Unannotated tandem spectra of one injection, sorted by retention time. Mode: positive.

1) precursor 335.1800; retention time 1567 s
193.043; 0.04
205.088; 0.05
213.122; 0.10
215.083; 0.09
223.028; 0.22
243.154; 0.48
271.196; 0.42
277.169; 0.11
279.104; 1.00
281.143; 0.08
305.147; 0.04
317.269; 0.12

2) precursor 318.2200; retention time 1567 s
131.047; 0.19
137.167; 0.18
142.142; 0.17
150.142; 0.18
301.256; 1.00

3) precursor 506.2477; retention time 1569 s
324.229; 0.04
365.302; 0.03
433.122; 0.07
488.518; 0.20
489.237; 1.00
489.937; 0.04

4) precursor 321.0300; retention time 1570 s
83.111; 0.08
141.155; 0.05
143.105; 0.04
146.980; 1.00
159.099; 0.07
161.074; 0.04
165.084; 0.13
174.974; 0.20
223.025; 0.92
223.759; 0.04
227.061; 0.03
239.025; 0.10
241.030; 0.60
254.986; 0.13
257.059; 0.04
303.240; 0.13

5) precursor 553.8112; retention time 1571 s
149.075; 0.05
297.364; 0.06
309.327; 0.04
318.176; 0.04
327.255; 0.06
334.131; 0.06
335.206; 0.09
362.331; 0.10
409.371; 0.39
410.343; 0.05
414.350; 1.00
424.347; 0.05
481.457; 0.29
496.682; 0.11
497.347; 0.11
498.368; 0.08
509.512; 0.04
511.681; 0.05
525.509; 0.21
535.498; 0.73
536.621; 0.24
537.508; 0.10

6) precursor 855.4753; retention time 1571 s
107.050; 0.20
163.113; 0.34
219.177; 0.16
241.064; 0.03
273.092; 1.00
402.110; 0.14
452.089; 0.04
508.153; 0.23

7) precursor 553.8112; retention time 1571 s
174.170; 0.05
205.089; 0.06
294.252; 0.06
309.280; 0.08
323.349; 0.05
335.183; 0.05
347.354; 0.05
362.396; 0.19
409.356; 0.51
414.390; 0.94
462.506; 0.07
463.446; 0.05
481.401; 0.27
482.472; 0.07
494.538; 0.09
497.429; 0.09
498.213; 0.05
521.345; 0.06
525.631; 0.35
535.421; 1.00
536.553; 0.36
537.467; 0.06

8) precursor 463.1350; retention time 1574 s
160.076; 0.08
235.170; 0.13
282.295; 0.05
291.299; 0.16
306.695; 0.15
389.306; 0.07
389.956; 0.05
391.333; 0.23
392.389; 0.10
402.373; 0.09
403.381; 0.20
417.371; 0.08
427.309; 0.22
428.495; 0.10
431.324; 0.08
434.305; 0.09
435.289; 0.15
444.469; 0.17
445.388; 0.99
446.390; 1.00
454.371; 0.16
455.545; 0.05

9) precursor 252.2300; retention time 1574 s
97.042; 0.06
109.070; 0.09
136.085; 0.08
138.174; 0.04
151.095; 0.12
168.144; 0.05
175.160; 0.06
178.999; 0.19
206.052; 0.13
210.067; 0.06
211.048; 0.10
217.260; 0.73
224.142; 0.11
233.106; 0.08
235.206; 0.96
243.232; 1.00

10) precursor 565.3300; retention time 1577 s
179.049; 0.08
213.167; 0.05
215.145; 0.20
219.177; 0.27
220.180; 0.22
223.054; 0.26
243.177; 0.05
271.209; 0.30
279.117; 0.37
281.299; 0.10
282.282; 0.17
299.309; 0.12
309.331; 0.06
310.313; 0.14
327.340; 0.16
335.180; 0.25
346.181; 0.05
347.184; 0.09
377.097; 0.11
453.129; 0.27
509.191; 1.00
565.338; 0.11

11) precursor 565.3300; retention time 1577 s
215.092; 0.03
241.155; 0.03
271.128; 0.08
279.159; 0.06
281.292; 0.05
309.354; 0.08
335.169; 0.14
346.153; 0.10
347.149; 0.13
453.193; 0.07
509.207; 1.00
547.552; 0.04

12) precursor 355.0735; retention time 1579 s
111.090; 0.05
153.147; 0.04
185.136; 0.03
221.126; 0.04
253.295; 0.04
264.238; 0.06
265.188; 0.13
266.973; 1.00
268.808; 0.08
281.263; 0.10
282.201; 0.23
283.187; 0.29
284.867; 0.11
299.244; 0.04
300.242; 0.04
301.321; 0.05
319.274; 0.19
320.363; 0.08
336.264; 0.11
337.253; 0.55
338.275; 0.13
339.285; 0.05

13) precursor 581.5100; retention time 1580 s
337.027; 0.16
393.091; 0.34
469.123; 0.12
525.186; 1.00

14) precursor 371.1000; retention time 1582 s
216.226; 1.00
242.173; 0.04
339.361; 0.11
353.307; 0.04
355.123; 0.59

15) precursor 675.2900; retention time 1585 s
200.991; 0.06
333.086; 0.13
389.150; 0.19
507.097; 0.18
562.166; 0.09
563.161; 1.00
618.230; 0.07
619.225; 0.84
675.287; 0.22

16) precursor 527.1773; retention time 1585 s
141.071; 0.11
142.075; 0.05
159.082; 0.05
160.085; 0.05
169.078; 0.08
227.049; 0.11
228.052; 0.05
239.049; 0.39
240.053; 0.36
283.112; 0.05
284.115; 0.07
296.115; 0.04
337.028; 0.10
338.030; 0.10
394.094; 0.05
413.059; 0.06
414.063; 0.16
415.069; 0.05
469.123; 0.17
470.126; 1.00
471.130; 0.29
527.185; 0.43

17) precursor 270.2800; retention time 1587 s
158.122; 1.00
220.221; 0.13
235.248; 0.03
237.244; 0.09
238.201; 0.33
252.243; 0.08
253.241; 0.09

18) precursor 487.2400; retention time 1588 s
217.101; 0.34
235.112; 1.00
281.073; 0.70
375.176; 0.06
431.179; 0.04
487.243; 0.49

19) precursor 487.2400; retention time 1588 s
217.055; 0.05
235.080; 0.52
281.047; 1.00
375.162; 0.03
431.195; 0.27

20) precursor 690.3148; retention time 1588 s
97.943; 0.50
114.969; 0.53
143.051; 0.58
184.078; 1.00
218.010; 0.52
228.188; 0.60
283.268; 0.77
381.068; 0.55
406.659; 0.69
532.942; 0.61
581.212; 0.60
622.783; 0.76
627.515; 0.60
643.254; 0.72

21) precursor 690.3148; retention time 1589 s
283.171; 0.38
360.800; 0.12
377.001; 0.12
393.274; 0.15
411.205; 0.49
484.371; 0.12
549.586; 0.23
550.799; 0.38
569.905; 0.16
605.640; 0.16
606.404; 0.21
607.784; 0.14
617.390; 0.23
627.489; 0.19
630.650; 0.17
634.293; 1.00
654.310; 0.14
655.417; 0.20
661.655; 0.14
662.439; 0.18
672.464; 0.74
681.525; 0.33

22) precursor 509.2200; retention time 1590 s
104.108; 0.01
175.017; 0.01
223.054; 0.24
241.065; 0.04
279.117; 0.06
297.128; 0.03
377.189; 0.03
397.064; 0.03
453.128; 0.11
509.227; 1.00

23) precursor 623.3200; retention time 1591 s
271.236; 0.04
272.211; 0.06
279.114; 0.06
280.186; 0.05
295.175; 0.05
320.994; 0.05
336.154; 0.06
351.181; 0.04
352.273; 0.08
377.149; 0.08
378.080; 0.10
417.149; 0.19
433.160; 0.55
434.159; 0.81
435.159; 0.19
454.144; 0.07
509.245; 0.07
510.210; 0.23
511.210; 0.26
566.325; 0.29
567.262; 0.59
623.319; 1.00

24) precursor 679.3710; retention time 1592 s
106.945; 0.30
184.075; 1.00
194.116; 0.36
217.097; 0.33
237.856; 0.30
263.232; 0.31
282.207; 0.31
291.250; 0.42
294.694; 0.30
419.839; 0.36
429.712; 0.30
493.749; 0.28
525.831; 0.32
581.218; 0.38
606.640; 0.32
623.232; 0.47

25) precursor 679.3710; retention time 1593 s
185.042; 0.13
206.053; 0.09
291.239; 0.09
318.293; 0.14
339.179; 0.11
382.200; 0.20
437.433; 0.11
447.522; 0.10
492.466; 0.10
521.519; 0.09
577.587; 0.09
583.100; 0.12
591.343; 0.12
605.563; 0.11
606.407; 0.11
607.462; 0.10
619.357; 0.10
623.172; 1.00
632.683; 0.17
637.578; 0.13
661.346; 0.94
662.592; 0.52

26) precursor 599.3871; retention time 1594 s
233.230; 0.10
283.231; 0.10
313.360; 0.13
319.352; 0.13
320.397; 0.16
339.365; 0.10
368.007; 0.11
399.331; 0.35
400.307; 0.49
459.791; 0.09
470.325; 0.75
487.220; 0.21
525.509; 0.10
526.305; 0.48
539.529; 0.12
543.290; 0.66
544.290; 0.22
563.681; 0.18
567.410; 0.18
581.420; 1.00
582.330; 0.91
591.107; 0.48

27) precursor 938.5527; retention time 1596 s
259.238; 0.24
506.532; 0.20
531.472; 0.20
577.270; 0.19
642.093; 0.25
650.416; 0.29
659.392; 0.46
661.251; 0.21
684.650; 0.23
751.595; 0.39
852.299; 0.22
882.340; 0.33
885.801; 0.29
888.627; 0.21
893.111; 0.26
902.604; 0.98
903.465; 0.27
906.475; 0.24
915.787; 0.72
920.581; 1.00
921.535; 0.80
923.545; 0.20

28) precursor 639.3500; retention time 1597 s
147.118; 0.09
148.122; 0.07
239.049; 0.05
331.134; 0.08
337.027; 0.24
338.030; 0.24
339.032; 0.17
377.096; 0.03
393.090; 0.17
394.094; 0.35
395.095; 0.28
427.145; 0.06
433.158; 0.05
469.123; 0.03
470.126; 0.08
471.129; 0.09
525.186; 0.05
526.189; 0.27
527.192; 0.55
582.252; 0.19
583.255; 1.00

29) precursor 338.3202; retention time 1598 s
142.143; 0.03
170.168; 0.08
172.133; 0.12
179.168; 0.03
191.178; 0.03
204.180; 0.11
212.050; 0.08
226.108; 0.08
227.168; 0.03
236.017; 0.30
240.155; 0.07
242.057; 0.03
254.214; 0.12
268.278; 0.04
282.181; 0.08
296.306; 0.09
302.344; 0.09
303.317; 0.44
306.133; 0.52
318.258; 0.04
320.285; 0.68
321.304; 1.00

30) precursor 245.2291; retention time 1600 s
81.072; 0.03
105.143; 0.05
109.123; 0.12
119.090; 0.13
121.092; 0.31
123.079; 0.12
133.076; 0.39
135.151; 0.21
137.160; 0.09
147.101; 0.53
149.082; 0.45
161.106; 0.84
163.136; 0.52
175.106; 1.00
177.190; 0.15
189.140; 0.65
203.163; 0.28
217.186; 0.35

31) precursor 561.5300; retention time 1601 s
110.003; 0.03
141.072; 0.04
175.016; 0.09
198.993; 0.05
239.049; 0.13
275.026; 0.21
331.089; 1.00
332.092; 0.14
337.264; 0.03
449.038; 0.06
505.098; 0.13

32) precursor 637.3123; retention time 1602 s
337.027; 0.05
393.091; 0.14
525.185; 0.31
581.249; 1.00
637.312; 0.17

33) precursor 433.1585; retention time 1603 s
215.150; 0.06
223.039; 0.04
244.973; 0.07
271.301; 0.04
279.053; 0.12
321.016; 0.18
335.201; 0.19
377.126; 1.00
415.349; 0.07
416.444; 0.07

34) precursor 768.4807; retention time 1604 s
376.195; 0.04
377.174; 0.08
431.184; 0.09
432.218; 0.33
433.301; 0.20
467.464; 0.05
487.222; 0.24
488.295; 1.00
489.306; 0.87
495.479; 0.12
509.556; 0.03
523.579; 0.29
537.597; 0.07
551.671; 0.04
627.578; 0.44
683.943; 0.04
710.286; 0.04
713.104; 0.05
733.917; 0.04
736.372; 0.04
750.436; 0.07
751.401; 0.08

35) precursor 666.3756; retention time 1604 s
147.118; 0.04
215.145; 0.07
223.054; 0.17
271.208; 0.12
279.117; 0.24
335.180; 0.09
377.094; 0.04
433.158; 0.28
453.128; 0.20
509.190; 0.53
565.254; 0.08
621.316; 1.00

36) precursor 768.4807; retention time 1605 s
281.282; 0.04
375.250; 0.09
376.271; 0.09
377.260; 0.07
431.376; 0.12
432.257; 0.21
433.294; 0.24
467.518; 0.03
487.291; 0.30
488.314; 1.00
489.322; 0.93
490.323; 0.06
495.539; 0.16
509.533; 0.07
523.760; 0.19
537.536; 0.04
551.676; 0.06
627.620; 0.45
681.531; 0.04
710.474; 0.07
731.880; 0.04
751.616; 0.06

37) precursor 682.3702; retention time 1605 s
206.060; 0.35
215.086; 0.06
224.071; 0.06
227.085; 0.05
256.112; 0.25
283.149; 0.26
283.265; 0.07
284.271; 0.03
312.176; 0.35
371.202; 0.30
387.194; 0.03
393.090; 0.04
402.126; 0.03
412.228; 0.15
430.240; 0.21
458.191; 0.12
476.202; 0.06
525.184; 0.16
581.249; 1.00
594.181; 0.03
637.312; 0.70
650.245; 0.08

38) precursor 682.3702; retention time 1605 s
205.985; 0.04
371.302; 0.05
412.209; 0.05
430.260; 0.15
458.231; 0.06
476.232; 0.33
626.387; 0.05
637.329; 1.00
650.320; 0.04
664.384; 0.13

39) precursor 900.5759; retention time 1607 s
222.975; 0.06
369.317; 0.04
478.509; 0.06
489.348; 0.03
509.240; 0.17
554.359; 0.05
565.489; 0.28
583.611; 0.06
601.669; 0.03
603.645; 0.10
619.479; 0.04
620.426; 0.04
621.415; 1.00
622.442; 0.04
630.762; 0.06
632.673; 0.04
804.609; 0.07
841.774; 0.05
868.696; 0.06
882.696; 0.03
883.752; 0.06

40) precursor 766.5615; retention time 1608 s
184.075; 0.03
319.113; 0.08
375.176; 1.00
431.239; 0.48
487.302; 0.07

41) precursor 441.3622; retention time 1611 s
297.273; 0.07
351.335; 0.11
369.354; 1.00
423.368; 0.46

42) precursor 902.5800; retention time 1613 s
244.195; 0.15
311.201; 0.31
370.140; 0.14
505.765; 0.18
514.185; 0.15
577.433; 0.47
592.775; 0.28
603.552; 1.00
605.695; 0.24
617.459; 0.18
622.372; 0.58
623.216; 0.84
623.891; 0.17
631.596; 0.20
690.424; 0.41
702.529; 0.19
802.848; 0.19
817.800; 0.14
846.481; 0.38
867.945; 0.23
884.656; 0.58
885.636; 0.43

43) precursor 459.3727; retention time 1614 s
108.116; 0.10
123.058; 0.32
163.114; 0.21
176.138; 0.09
180.140; 0.56
189.106; 0.27
197.167; 1.00
219.927; 0.10
225.069; 0.30
246.741; 0.11
253.078; 0.56
280.261; 0.14
294.917; 0.09
320.943; 0.09
324.135; 0.11
337.193; 0.21
442.373; 0.16

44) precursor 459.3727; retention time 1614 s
163.114; 0.04
180.208; 0.07
197.147; 0.19
225.070; 0.05
253.140; 0.12
319.143; 0.15
337.299; 0.04
371.110; 0.07
385.236; 0.06
387.400; 0.09
403.277; 0.16
407.381; 0.05
413.460; 0.06
415.273; 0.05
423.347; 0.13
424.475; 0.08
427.351; 0.06
441.343; 1.00
442.352; 0.56
443.468; 0.04
449.988; 0.06
451.147; 0.05

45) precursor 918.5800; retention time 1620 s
280.331; 0.05
281.225; 0.04
582.271; 0.07
583.359; 0.03
600.249; 0.06
637.330; 0.29
638.337; 0.98
639.410; 1.00
640.433; 0.03
901.770; 0.03

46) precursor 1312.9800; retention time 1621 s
756.068; 0.35
930.875; 0.32
963.542; 0.78
1137.947; 0.34
1295.446; 1.00
1296.058; 0.79

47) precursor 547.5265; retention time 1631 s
165.101; 0.06
245.264; 0.06
257.227; 0.09
263.041; 0.14
268.237; 0.35
275.255; 0.24
280.291; 1.00
292.209; 0.87
311.239; 0.13
355.140; 0.08
403.272; 0.05
407.809; 0.07
417.222; 0.06
475.416; 0.07
490.278; 0.06
491.417; 0.15
505.055; 0.05
511.523; 0.07
512.578; 0.17
517.372; 0.07
529.393; 0.55
530.474; 0.82

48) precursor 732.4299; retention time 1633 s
184.038; 0.10
542.375; 0.04
620.342; 0.23
676.386; 1.00

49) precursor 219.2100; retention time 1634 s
93.104; 0.37
107.109; 0.63
121.124; 1.00
123.117; 0.28
135.122; 0.98
137.146; 0.21
140.965; 0.04
147.158; 0.03
149.115; 0.88
163.213; 0.63
177.155; 0.31
191.159; 0.14
201.142; 0.04

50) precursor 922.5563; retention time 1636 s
286.298; 0.92
299.250; 0.06
465.025; 0.07
465.707; 0.11
496.183; 0.09
507.087; 0.11
511.525; 0.07
512.324; 0.18
552.322; 0.19
553.368; 0.06
569.424; 0.07
575.883; 0.16
592.572; 0.10
603.640; 0.08
628.272; 0.08
643.357; 1.00
680.438; 0.11
694.797; 0.10
794.386; 0.14
875.441; 0.09
894.596; 0.10
904.648; 0.37

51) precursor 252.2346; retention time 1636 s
112.054; 0.05
121.057; 0.07
136.099; 0.07
150.095; 0.14
151.136; 0.09
152.180; 0.08
168.204; 0.05
178.204; 0.04
208.150; 0.03
217.265; 0.16
233.243; 0.28
234.202; 1.00
235.131; 0.22
243.123; 0.11

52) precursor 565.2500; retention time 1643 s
215.114; 0.04
241.171; 0.04
271.180; 0.09
279.094; 0.06
281.305; 0.05
309.348; 0.06
335.125; 0.17
453.214; 0.05
509.196; 1.00
547.573; 0.05

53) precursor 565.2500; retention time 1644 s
215.133; 0.04
241.176; 0.04
271.200; 0.10
279.119; 0.05
281.319; 0.08
335.189; 0.17
377.112; 0.03
453.174; 0.08
509.228; 1.00
547.499; 0.05
556.408; 0.06

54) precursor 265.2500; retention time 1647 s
109.053; 0.12
110.147; 0.09
121.127; 0.06
122.103; 0.04
123.111; 0.10
124.143; 0.08
135.124; 0.07
136.153; 0.04
138.152; 0.06
149.099; 0.05
150.134; 0.08
151.119; 0.05
152.103; 0.05
162.098; 0.07
164.176; 0.08
166.149; 0.07
177.118; 0.05
190.217; 0.05
223.250; 0.05
245.203; 0.13
246.301; 0.28
247.201; 1.00

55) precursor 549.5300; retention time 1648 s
184.127; 0.09
237.282; 0.10
279.185; 0.08
281.331; 0.14
282.303; 0.11
283.194; 0.19
284.287; 0.09
313.226; 0.30
325.389; 0.07
419.379; 0.07
457.474; 0.09
461.315; 0.08
475.534; 0.10
477.427; 0.45
487.485; 0.08
505.355; 0.12
513.372; 0.10
514.418; 0.08
527.630; 0.08
531.513; 1.00
532.448; 0.30
541.081; 0.51

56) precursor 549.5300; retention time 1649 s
255.276; 0.05
269.274; 0.09
281.323; 0.10
282.319; 0.05
283.196; 0.17
284.221; 0.05
313.297; 0.23
363.322; 0.05
433.370; 0.07
457.392; 0.05
459.463; 0.05
477.429; 0.40
488.288; 0.05
489.447; 0.13
491.416; 0.04
493.265; 0.07
513.410; 0.11
531.541; 1.00
532.411; 0.29
533.365; 0.06
540.243; 0.05
541.089; 0.41

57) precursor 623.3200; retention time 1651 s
147.118; 0.04
148.122; 0.02
189.165; 0.01
190.169; 0.01
239.050; 0.01
245.000; 0.03
295.113; 0.02
296.117; 0.01
321.032; 0.01
322.034; 0.01
377.096; 0.02
378.099; 0.03
433.159; 0.13
434.162; 0.24
435.165; 0.12
566.257; 0.01
623.324; 1.00

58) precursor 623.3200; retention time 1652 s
239.099; 0.05
271.227; 0.05
272.235; 0.06
279.118; 0.06
280.163; 0.07
295.102; 0.05
321.101; 0.06
336.217; 0.07
351.186; 0.05
352.304; 0.07
377.126; 0.09
378.128; 0.11
417.221; 0.23
433.215; 0.64
434.193; 1.00
435.187; 0.30
454.200; 0.10
509.178; 0.08
510.259; 0.28
511.267; 0.29
566.325; 0.33
567.316; 0.74

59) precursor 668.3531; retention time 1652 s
331.134; 0.25
369.187; 0.13
377.096; 0.15
387.197; 0.65
433.159; 1.00
527.201; 0.03
583.265; 0.27
621.318; 0.03
623.324; 0.04
639.328; 0.86
668.355; 0.17

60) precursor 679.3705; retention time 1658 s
220.236; 0.25
229.203; 0.28
336.356; 0.29
337.210; 0.31
363.257; 0.34
400.241; 0.29
433.489; 0.25
461.493; 0.24
521.613; 0.24
547.485; 0.21
550.407; 0.47
552.047; 0.25
581.527; 0.20
591.689; 0.25
606.390; 0.21
619.526; 0.25
621.350; 0.64
623.206; 0.46
624.172; 0.31
661.554; 1.00
662.498; 0.68
670.276; 0.25

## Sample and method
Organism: Mus musculus
Mass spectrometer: LTQ Orbitrap Velos
Preparation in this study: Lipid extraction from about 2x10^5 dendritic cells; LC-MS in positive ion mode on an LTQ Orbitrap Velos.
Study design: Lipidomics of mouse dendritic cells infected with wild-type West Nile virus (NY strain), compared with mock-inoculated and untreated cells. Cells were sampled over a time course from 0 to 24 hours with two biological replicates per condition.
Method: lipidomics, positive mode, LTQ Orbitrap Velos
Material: dendritic cells
Treatment: mock inoculum
Time: 4 h
Dataset: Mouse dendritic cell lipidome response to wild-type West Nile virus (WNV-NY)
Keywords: omics, proteomics, West Nile virus
